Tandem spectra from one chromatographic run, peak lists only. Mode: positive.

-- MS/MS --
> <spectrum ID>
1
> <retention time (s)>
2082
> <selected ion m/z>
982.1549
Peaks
249.0865	24
345.3126	33
401.1815	36
489.3340	43
613.3162	22
644.2786	36
687.3376	26
722.9155	37
947.2244	55
950.5852	37
964.6430	30
965.2893	100
979.5344	22
980.3535	26

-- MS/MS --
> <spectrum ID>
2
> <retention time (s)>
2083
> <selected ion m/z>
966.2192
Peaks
230.8783	5
248.8564	28
249.9448	2
585.0967	3
589.0681	2
603.0373	8
604.1852	6
621.0991	5
622.2217	3
798.3150	3
933.1796	21
934.3561	52
947.3887	62
948.2698	100

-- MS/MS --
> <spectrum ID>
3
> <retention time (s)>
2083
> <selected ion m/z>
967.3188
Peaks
230.9438	5
248.8575	28
585.0175	3
589.1281	2
603.0125	12
604.1658	3
621.0720	7
933.2026	45
934.2786	26
935.2898	11
947.2007	100
948.2454	52
949.2536	30
950.2462	6

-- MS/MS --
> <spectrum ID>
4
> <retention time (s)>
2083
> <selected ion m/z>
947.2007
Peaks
230.9276	16
248.8663	85
337.2576	11
343.2201	11
345.1838	13
401.2208	92
402.2477	13
435.1443	11
529.0626	22
585.1016	100
586.2609	23
603.1030	82
604.1092	15
699.4609	22

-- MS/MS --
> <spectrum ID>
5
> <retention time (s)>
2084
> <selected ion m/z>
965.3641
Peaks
230.8734	3
248.9273	22
401.3007	2
585.2255	4
589.1231	2
603.0765	10
604.0704	2
621.0684	7
797.2975	3
933.2664	46
934.3298	18
945.2336	1
947.2387	100
948.1938	41

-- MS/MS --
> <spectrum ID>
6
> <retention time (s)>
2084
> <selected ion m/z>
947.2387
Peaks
230.9722	17
248.8305	84
337.1603	11
343.2258	16
345.2399	14
401.1877	94
402.2901	17
435.1241	11
529.1384	18
585.0020	100
586.1632	19
602.9942	91
604.1020	17
699.4206	24

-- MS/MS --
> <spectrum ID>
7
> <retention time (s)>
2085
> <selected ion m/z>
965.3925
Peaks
216.9180	2
230.8837	4
248.9988	32
585.0569	4
586.1440	2
589.1338	4
603.0893	12
604.1653	5
621.0328	9
797.3255	3
933.2347	37
934.1467	47
947.2349	87
948.2213	100

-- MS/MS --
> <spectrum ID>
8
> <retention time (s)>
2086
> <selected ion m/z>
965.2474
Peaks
230.9464	3
248.9029	21
401.3077	2
585.0519	3
589.0834	3
603.1449	8
621.0919	9
797.3687	4
853.2584	2
933.2801	49
934.3509	14
945.0552	2
947.2011	100
948.3293	26

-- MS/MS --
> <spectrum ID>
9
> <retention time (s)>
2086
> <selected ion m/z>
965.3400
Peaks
216.9325	1
230.8603	4
248.8577	22
401.3137	2
585.1514	3
589.0669	3
603.1163	9
604.1761	2
621.1111	5
797.3647	3
933.3013	47
934.2620	17
947.2305	100
948.2920	38

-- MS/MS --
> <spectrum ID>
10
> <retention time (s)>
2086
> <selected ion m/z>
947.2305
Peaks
230.9908	19
249.0203	79
343.2231	12
345.2491	16
401.2674	76
402.3177	16
435.1204	13
529.0961	23
585.1420	100
586.1204	14
603.0374	73
604.0529	15
649.1507	10
699.3857	19

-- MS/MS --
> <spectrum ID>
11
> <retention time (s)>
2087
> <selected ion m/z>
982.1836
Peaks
383.1745	23
483.9833	23
579.4756	28
791.5673	20
865.4382	23
909.9411	27
916.4533	73
945.3433	39
949.2051	27
962.4235	59
964.8132	100
975.4707	21
979.8024	33
980.6267	43

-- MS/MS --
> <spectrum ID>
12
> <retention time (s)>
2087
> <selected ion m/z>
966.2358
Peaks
230.9278	4
248.9084	31
249.9269	2
585.2097	4
589.1024	3
603.1032	9
604.0981	3
621.0548	6
621.9792	2
798.0672	4
933.2518	38
934.3088	46
947.2009	78
948.1719	100

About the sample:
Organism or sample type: Natranaeroarchaeum aerophilus
Instrument: LTQ XL
Setting: hypersaline lake isolate
Material: archaeal biomass lipid extract
Project: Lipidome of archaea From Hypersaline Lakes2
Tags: amylolytic natronoarchaea, sulfur-respiring haloarchaea, hypersaline lakes, lipids, archaea
